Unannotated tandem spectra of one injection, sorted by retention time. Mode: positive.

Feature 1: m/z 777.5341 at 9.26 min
mz,intensity
87.0417,38
101.0955,81
157.1247,122
186.1245,85
293.2120,36
337.1096,44
351.7646,50
371.2374,36
674.2625,42
759.5912,35
773.5151,36
773.5685,36
773.8587,36
774.0079,36
774.5989,51
775.0589,175
775.5635,275
777.5374,999

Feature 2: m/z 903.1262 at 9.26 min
mz,intensity
117.0902,72
159.1431,33
175.1362,36
313.1945,35
365.1289,33
588.5531,49
679.4646,35
732.6555,74
737.5142,70
854.5768,33
899.1530,58
899.6190,59
899.6791,100
900.1359,226
900.6453,167
901.1478,123
901.6182,232
903.1235,999

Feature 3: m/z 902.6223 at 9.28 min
mz,intensity
117.0931,91
175.1383,59
215.1482,19
563.3713,32
587.5435,52
679.4703,27
732.6475,44
737.4977,18
738.4998,20
879.6323,20
898.6660,33
899.1417,39
899.6328,55
899.7316,41
900.1548,245
900.6598,173
900.7841,18
902.6265,999

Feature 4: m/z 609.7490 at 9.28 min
mz,intensity
81.0337,66
117.0922,175
139.0741,43
186.1245,45
195.8040,43
215.1438,51
228.8136,62
248.1680,71
267.8552,39
291.2176,64
329.2066,54
409.2686,43
447.2917,72
496.8290,45
505.3307,52
603.0191,43
607.3964,79
609.7537,999

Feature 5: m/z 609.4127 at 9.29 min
mz,intensity
81.0299,40
87.0435,81
99.0863,83
115.0749,43
117.0896,73
175.1210,42
193.0247,44
215.1462,83
248.1606,65
286.8593,39
305.2033,60
355.0794,42
365.1382,69
389.2472,40
563.3808,39
588.8914,39
606.9677,50
609.4105,999

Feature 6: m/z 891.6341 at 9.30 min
mz,intensity
81.0323,226
99.0814,316
101.0970,246
117.0902,770
175.1319,999
186.1250,326
215.1439,567
233.1747,498
244.1644,526
270.7024,218
273.1871,559
291.2156,309
302.2094,395
389.2574,230
563.3792,234
887.5944,271
888.1047,366
889.6652,514

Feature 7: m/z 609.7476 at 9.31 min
mz,intensity
81.0314,50
87.0445,55
117.0908,103
124.0449,28
157.1241,57
175.1313,33
186.1231,65
247.8221,28
267.1748,41
273.1956,43
302.2078,85
331.2133,38
389.2545,29
409.2609,56
496.3166,30
563.3752,26
575.4673,27
609.7491,999

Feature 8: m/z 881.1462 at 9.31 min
mz,intensity
99.0806,163
101.0948,145
115.0766,155
117.0899,761
118.0941,140
146.1142,142
157.1234,198
175.1334,999
204.1262,126
204.1549,378
227.2026,266
233.1748,770
262.1900,114
291.2177,659
320.2414,128
542.4003,124
878.6100,157
879.5905,111

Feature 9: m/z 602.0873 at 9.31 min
mz,intensity
81.0314,408
117.0919,999
118.1001,166
124.0867,160
175.1306,411
185.1103,187
186.1259,364
215.1425,187
228.8157,292
233.1792,629
248.1681,302
273.1894,204
305.8707,194
319.1864,466
365.1373,238
408.2892,173
599.4104,214
599.4601,214

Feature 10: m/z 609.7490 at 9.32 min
mz,intensity
81.0310,53
99.0809,55
117.0916,50
175.1389,50
215.1468,75
244.1675,32
248.1653,75
258.1636,29
409.2692,34
409.7793,38
438.2955,47
505.3358,32
546.3577,30
563.3809,24
592.8229,27
602.4288,27
607.6570,37
609.7483,999

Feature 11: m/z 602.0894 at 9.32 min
mz,intensity
81.0340,749
117.0898,999
175.1322,589
186.1233,659
233.1765,434
244.1682,528
247.8304,655
248.1659,443
267.1749,353
273.1899,801
302.2078,377
319.1808,415
408.2591,377
447.2888,448
505.3322,415
554.8699,471
563.3775,353
599.4001,368

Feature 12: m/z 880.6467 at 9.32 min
mz,intensity
87.0447,311
99.0799,242
108.0858,228
115.0765,195
117.0921,985
157.1238,184
159.1373,149
166.1283,141
175.1339,999
195.1541,145
204.1518,138
227.2035,156
233.1756,594
262.1938,281
291.2162,285
309.2269,115
822.2376,162
878.6295,145

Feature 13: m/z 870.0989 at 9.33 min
mz,intensity
87.0448,129
447.2174,46
459.2199,148
460.2256,102
461.2328,70
462.2395,48
491.2453,47
519.2380,86
520.2440,56
533.2543,657
534.2590,275
535.2548,42
592.2700,357
593.2759,999
594.2806,493
595.2815,83
849.5720,50
870.0964,114

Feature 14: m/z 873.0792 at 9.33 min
mz,intensity
87.0445,40
459.2167,105
460.2264,85
461.2314,54
505.2242,54
533.2542,419
534.2584,211
592.2689,270
593.2761,761
594.2791,226
595.2831,55
849.5733,60
850.0774,42
870.1019,102
870.6018,126
871.1108,144
871.5747,999
873.0805,482

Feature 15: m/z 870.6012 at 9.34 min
mz,intensity
87.0442,169
459.2179,205
460.2254,144
461.2339,50
505.2193,85
519.2395,58
520.2448,47
533.2554,693
534.2575,274
592.2689,404
593.2747,999
594.2791,398
595.2842,70
849.5737,55
850.0809,86
850.5788,42
868.6342,58
870.5918,211

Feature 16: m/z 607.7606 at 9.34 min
mz,intensity
81.0319,626
117.0889,822
186.1238,999
233.1777,291
244.1654,469
247.8330,349
267.1802,497
273.1853,593
302.2079,330
305.8693,301
331.2142,263
438.2836,330
447.2917,650
467.3066,359
589.4763,268
604.4185,612
605.4056,464
605.4550,301

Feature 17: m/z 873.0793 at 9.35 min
mz,intensity
87.0434,65
459.2203,46
460.2258,61
461.2337,57
505.2186,31
533.2546,288
534.2589,99
592.2681,165
593.2769,568
594.2805,170
595.2825,38
849.5741,42
850.0806,41
870.1023,174
870.5994,183
871.1084,126
871.5735,999
873.0806,575

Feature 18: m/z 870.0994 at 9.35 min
mz,intensity
87.0440,159
459.2188,122
460.2248,114
461.2310,58
505.2246,58
519.2358,69
520.2479,47
533.2537,574
534.2546,190
535.2681,50
592.2673,326
593.2736,999
594.2766,392
595.2813,79
849.5808,99
850.0746,84
867.6219,59
870.0991,322

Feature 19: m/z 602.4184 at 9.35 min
mz,intensity
81.0305,593
99.0824,787
115.0728,531
117.0897,737
186.1252,531
215.1457,930
247.8283,475
302.2036,556
313.2014,481
389.2561,893
409.2551,731
429.2852,562
438.2885,999
438.7776,668
447.2909,768
467.3159,475
505.3309,693
599.3942,668

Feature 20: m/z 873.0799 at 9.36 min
mz,intensity
87.0441,63
459.2189,72
460.2259,66
461.2301,39
505.2263,31
533.2550,294
534.2557,79
592.2679,154
593.2759,403
594.2786,158
595.2848,35
849.5781,54
850.0801,34
870.0989,207
870.5977,230
871.1025,107
871.5737,999
873.0809,758

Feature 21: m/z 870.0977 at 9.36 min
mz,intensity
87.0439,185
459.2181,126
460.2253,132
461.2321,97
505.2205,68
519.2304,68
520.2435,44
533.2543,644
534.2599,280
592.2653,328
593.2755,999
594.2806,346
595.2801,84
849.5768,83
850.0781,95
850.5774,76
868.1339,85
870.0989,339

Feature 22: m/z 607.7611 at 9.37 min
mz,intensity
81.0308,732
117.0913,619
157.1206,329
175.1320,420
186.1273,414
215.1423,414
215.1656,329
247.8322,698
267.1809,619
273.1903,392
286.8610,783
306.2105,369
389.2511,999
496.3303,386
563.3737,437
604.3730,335
604.4161,585
605.4297,670

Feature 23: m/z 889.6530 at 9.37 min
mz,intensity
99.0795,582
101.0955,421
115.0749,414
117.0900,940
175.1328,999
186.1244,646
215.1455,501
233.1751,881
244.1664,924
273.1888,791
302.2067,669
389.2552,420
447.2931,447
563.3731,431
621.4218,433
679.4562,475
887.6060,804
888.1074,952

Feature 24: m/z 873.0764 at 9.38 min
mz,intensity
87.0434,80
117.0905,53
459.2176,114
460.2225,123
461.2270,62
505.2271,54
519.2433,52
533.2537,482
534.2562,198
592.2691,291
593.2754,808
594.2796,250
595.2783,69
850.0760,55
870.1047,309
870.5970,256
871.1074,180
873.0800,999

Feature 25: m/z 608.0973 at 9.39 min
mz,intensity
81.0307,347
99.0812,811
117.0894,999
175.1389,482
215.1441,482
247.8269,670
267.1764,729
273.1854,411
305.8635,364
389.2538,658
438.2851,640
438.7884,364
447.2863,917
496.8343,370
505.3488,688
563.3777,353
564.3877,382
605.4158,799

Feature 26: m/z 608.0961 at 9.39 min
mz,intensity
81.0308,427
87.0465,341
99.0803,618
117.0906,753
157.1012,693
186.1242,633
215.1468,999
233.1754,512
247.8367,407
267.1741,552
273.1867,361
313.1920,387
383.2633,351
409.2682,341
438.2884,477
447.2938,472
467.3049,602
604.4183,356

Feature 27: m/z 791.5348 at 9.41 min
mz,intensity
87.0452,287
117.0921,269
157.1216,251
175.1367,203
190.8993,123
200.1230,114
206.1390,119
227.2014,290
337.1059,128
446.2409,169
747.4959,132
787.5385,303
788.0445,107
788.5375,230
789.0526,260
789.2166,103
789.5549,999
791.5372,709

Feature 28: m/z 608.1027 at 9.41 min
mz,intensity
81.0290,717
99.0790,478
117.0907,973
186.1243,965
215.1473,734
233.1720,495
247.8325,999
267.1743,948
273.1879,521
305.8796,461
313.1973,546
389.2498,777
409.2729,751
438.2841,692
438.7947,504
505.3388,854
605.3798,538
605.4122,675

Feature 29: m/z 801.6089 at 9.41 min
mz,intensity
87.0429,121
99.0800,45
157.1238,73
175.1335,47
189.1194,49
227.1989,54
233.1815,68
371.1686,53
469.3583,54
765.0314,47
797.6478,51
798.5731,60
798.6648,55
798.9063,73
799.4080,50
799.5056,75
799.5714,93
801.6055,999

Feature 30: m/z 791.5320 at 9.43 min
mz,intensity
81.0312,83
85.1030,60
87.0425,130
99.0793,185
117.0895,83
139.0709,56
157.1212,59
227.2021,154
264.1781,97
488.2799,58
625.4902,60
768.5403,129
782.1570,60
787.5338,97
788.5428,101
789.0583,244
789.5503,286
791.5360,999

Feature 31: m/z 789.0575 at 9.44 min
mz,intensity
87.0442,346
99.0770,137
124.0881,193
157.1221,297
175.1305,287
247.1769,137
445.2339,193
505.4130,137
748.0017,153
749.5933,173
763.0122,137
785.5130,682
785.5950,163
786.0231,891
786.4660,209
786.5397,999
787.0467,741
789.0529,741

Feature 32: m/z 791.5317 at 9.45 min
mz,intensity
81.0304,50
99.0817,116
115.0747,54
157.1214,163
175.1318,54
190.9019,46
227.2033,51
235.1592,95
337.1033,41
744.5786,41
747.4814,49
748.5009,43
768.5443,89
788.5284,52
788.5894,73
789.0602,278
789.5513,162
791.5363,999

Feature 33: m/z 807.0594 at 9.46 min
mz,intensity
87.0443,173
99.0820,89
117.0903,84
157.1252,198
186.1225,97
215.1418,70
255.1550,55
278.1948,52
338.1049,56
545.3841,47
553.3589,49
737.4884,76
786.0574,55
804.0887,258
804.5784,277
805.0792,83
805.5245,91
807.0618,999

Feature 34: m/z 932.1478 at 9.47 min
mz,intensity
87.0436,30
117.0894,53
159.1327,33
173.1157,26
175.1299,31
235.0974,28
291.2272,31
313.2026,28
679.4606,42
761.5494,32
853.5888,29
928.6507,26
929.1697,150
929.6685,189
930.1737,106
930.5056,26
930.6442,280
932.1483,999

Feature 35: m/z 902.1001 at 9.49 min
mz,intensity
87.0446,146
115.0772,22
117.0896,43
229.1418,33
447.2921,21
679.4586,32
821.5416,21
850.0778,22
863.5611,21
878.6005,82
879.1052,90
879.6012,35
898.9398,22
899.1328,174
899.2871,25
899.6204,288
900.1316,190
902.0999,999

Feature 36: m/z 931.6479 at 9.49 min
mz,intensity
101.0964,21
117.0928,42
157.1208,19
186.1261,23
233.1716,38
447.2892,43
563.3787,26
621.4238,31
679.4663,19
737.5011,22
795.5371,20
927.6840,33
928.1567,39
928.6631,40
929.1717,181
929.5368,35
929.6688,138
931.6467,999

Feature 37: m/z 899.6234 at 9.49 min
mz,intensity
87.0443,516
117.0896,123
175.1330,86
233.1684,86
337.1076,99
841.5850,142
841.9165,206
842.2585,114
842.5814,93
878.5968,540
879.1002,124
879.5932,97
895.6136,90
896.6367,217
897.1420,154
897.2826,124
897.6567,192
899.6230,999

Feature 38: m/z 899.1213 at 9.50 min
mz,intensity
87.0458,548
117.0914,146
200.1236,131
203.1234,164
233.1771,106
255.1562,140
841.5731,140
841.9210,471
842.2516,267
842.5884,193
850.0885,112
878.5975,445
879.1025,572
879.6019,438
880.0866,116
896.6432,211
897.1498,217
899.1245,999

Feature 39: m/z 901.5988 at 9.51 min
mz,intensity
81.0318,19
87.0439,84
145.0845,24
175.1299,19
203.1285,20
287.1838,31
841.9197,18
842.2682,19
842.5861,20
878.5916,66
879.1003,64
879.5968,42
898.9481,21
899.1209,297
899.2834,20
899.4951,27
899.6263,352
901.5996,999

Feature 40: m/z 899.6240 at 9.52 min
mz,intensity
87.0445,473
203.1309,115
233.1747,82
287.1849,96
841.5910,93
841.9114,153
842.2531,83
842.5880,101
849.5688,86
878.5979,280
879.0987,238
879.5958,329
895.5946,83
896.6398,214
897.1367,102
897.6613,238
897.9714,105
899.6269,999

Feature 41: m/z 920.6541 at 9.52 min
mz,intensity
117.0903,999
175.1322,632
186.1219,314
215.1444,428
233.1765,469
244.1694,331
247.9335,260
273.1882,310
302.2123,517
621.4198,293
677.9822,258
679.4703,258
737.4863,207
789.9876,308
795.5454,374
916.6251,683
917.1259,582
917.6273,469

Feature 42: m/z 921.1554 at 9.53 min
mz,intensity
115.0744,284
117.0909,999
157.1213,295
175.1322,773
215.1425,394
233.1739,440
244.1678,458
273.1887,458
291.2160,268
302.2088,413
505.3365,261
563.3806,666
677.9738,332
679.4642,434
853.5773,255
916.6226,486
917.1188,579
917.6265,557

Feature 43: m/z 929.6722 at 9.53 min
mz,intensity
99.0791,143
117.0897,248
175.1313,242
389.2573,112
447.2915,123
505.3357,151
563.3791,141
621.4182,137
622.4204,91
679.4562,95
737.5163,135
795.5526,143
796.5560,115
853.5811,185
926.6993,141
927.2022,229
928.1608,226
929.6693,999

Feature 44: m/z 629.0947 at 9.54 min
mz,intensity
81.0316,46
99.0808,25
115.0725,23
117.0904,69
175.1311,31
186.1248,59
215.1462,39
244.1662,57
247.8278,50
267.1775,63
286.8572,31
313.2001,26
380.2445,23
409.2662,27
447.2885,22
505.3355,27
621.4166,45
629.0957,999

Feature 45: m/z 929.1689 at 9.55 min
mz,intensity
117.0875,110
175.1329,80
233.1805,70
273.1866,110
389.2526,97
447.2920,84
505.3373,127
563.3658,164
621.4214,111
679.4550,117
737.5035,131
738.5105,81
795.5429,157
796.5404,72
853.5846,85
926.6832,111
927.1972,121
929.1683,999

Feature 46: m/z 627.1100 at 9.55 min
mz,intensity
81.0320,826
117.0912,734
175.1332,408
233.1745,601
244.1650,403
247.8290,856
267.1801,887
286.8591,586
302.2049,454
305.8690,999
317.1735,469
389.2499,530
505.3424,469
563.3771,545
621.4186,662
625.4297,408
625.4940,770
627.1078,673

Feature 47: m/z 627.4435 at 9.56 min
mz,intensity
81.0315,978
99.0818,500
117.0905,891
175.1333,426
186.1246,534
215.1464,887
247.8291,999
267.1779,680
305.8694,431
317.1767,435
331.2278,422
389.2458,737
447.3005,616
496.3294,478
505.3402,607
563.3648,491
621.4223,637
625.5048,995

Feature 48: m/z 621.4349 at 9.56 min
mz,intensity
81.0313,415
99.0803,185
117.0897,508
175.1326,311
186.1250,368
215.1418,243
233.1770,210
244.1665,297
247.8310,428
267.1789,185
273.1913,223
389.2462,239
409.2722,190
447.2911,251
505.3315,216
619.0828,307
619.3683,999
619.4359,226

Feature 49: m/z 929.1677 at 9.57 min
mz,intensity
117.0915,162
157.1231,110
215.1480,62
233.1721,92
389.2516,105
505.3378,142
563.3804,141
564.3779,65
621.4239,145
679.4641,189
737.5073,224
738.5005,64
795.5444,103
853.5870,84
911.6362,85
926.6970,98
927.1983,118
929.1691,999

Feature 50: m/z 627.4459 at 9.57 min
mz,intensity
81.0305,769
99.0799,507
117.0888,987
157.1204,555
186.1237,991
215.1430,658
244.1643,575
247.8307,999
267.1758,619
273.1871,535
317.1730,793
389.2535,611
447.2937,710
467.3160,523
505.3311,539
563.3733,741
621.4216,761
625.5017,896

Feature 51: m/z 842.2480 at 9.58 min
mz,intensity
87.0468,82
157.1218,64
175.1310,77
325.2242,91
337.1002,124
389.2439,57
525.3498,85
525.8511,67
641.4379,57
679.4685,66
737.4969,69
795.5417,63
839.2616,61
839.5872,66
839.9290,171
840.2697,429
840.5953,364
842.2518,999

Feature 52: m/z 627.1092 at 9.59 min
mz,intensity
81.0332,559
117.0910,480
157.1024,536
175.1316,474
186.1254,667
215.1422,565
233.1761,550
247.8300,500
267.1757,542
273.1872,557
286.8600,347
305.8733,523
317.1728,415
409.2670,513
447.2933,471
625.3834,415
625.5055,999
627.1075,418

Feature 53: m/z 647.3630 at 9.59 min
mz,intensity
117.0901,53
137.1049,21
145.0905,24
147.1202,21
175.1350,40
252.1713,29
293.2587,22
337.0305,22
337.1065,999
338.1081,98
361.2317,49
395.3620,21
588.9235,22
595.6605,26
644.4863,42
645.4093,21
645.4779,32
647.3648,391

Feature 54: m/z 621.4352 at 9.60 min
mz,intensity
81.0311,396
99.0816,336
117.0920,725
175.1331,415
215.1457,368
244.1652,299
247.8315,415
248.1661,484
267.1768,624
302.2065,376
380.2503,390
389.2515,519
409.2654,368
438.2854,313
438.7910,345
525.3553,269
619.3685,999
619.4215,322

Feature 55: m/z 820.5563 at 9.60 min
mz,intensity
99.0819,66
115.0779,56
117.0909,60
215.1660,58
233.1732,78
236.0478,52
264.1852,59
337.1037,119
447.2969,62
765.1913,54
797.5610,141
798.0509,67
798.5558,53
817.0527,78
817.2286,51
818.0710,314
818.5796,318
820.5526,999

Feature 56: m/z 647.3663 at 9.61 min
mz,intensity
80.9526,22
94.0676,22
108.0887,21
157.1032,23
186.1244,23
211.1022,23
238.9516,21
253.1988,21
254.9565,41
335.9700,29
337.1057,999
338.1112,49
533.3646,22
601.2246,30
644.5005,32
645.4078,30
645.4993,26
647.3701,263

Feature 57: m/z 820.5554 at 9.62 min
mz,intensity
99.0795,65
115.0746,102
117.0898,161
157.1216,79
175.1328,53
177.1198,76
206.1380,59
235.1641,39
337.1020,100
523.3841,38
764.5389,37
797.5713,81
816.5728,144
817.0433,39
817.5886,94
818.0790,332
818.5764,297
820.5540,999

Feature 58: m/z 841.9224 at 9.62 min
mz,intensity
175.1320,51
233.1814,40
337.1044,73
383.2623,48
438.2896,49
467.3047,48
496.3385,58
496.8379,64
554.3772,45
583.9052,43
621.4346,51
670.4490,39
783.1974,40
838.6053,63
838.9377,45
839.9244,151
840.2607,286
841.9209,999

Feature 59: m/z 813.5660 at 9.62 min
mz,intensity
81.0313,196
99.0807,210
100.0808,82
157.1245,160
206.1445,170
292.2506,83
293.2019,90
433.2451,108
434.2477,99
447.2244,195
461.2318,165
534.2668,237
535.2716,913
536.2844,166
810.6652,105
811.6244,182
812.0503,88
813.5687,999

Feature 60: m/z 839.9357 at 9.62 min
mz,intensity
87.0445,155
99.0801,181
117.0890,152
337.1068,505
409.2665,183
438.2978,160
447.2958,209
525.3517,152
554.3751,165
583.4034,160
737.5094,180
795.5454,280
835.5723,440
836.0817,999
836.5093,152
836.5817,766
837.6644,152
839.9293,538

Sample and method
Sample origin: Homo sapiens
Instrument: maXis
Study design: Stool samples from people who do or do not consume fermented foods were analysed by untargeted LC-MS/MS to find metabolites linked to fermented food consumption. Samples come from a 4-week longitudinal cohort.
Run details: material: feces
Data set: Danone fermentation study
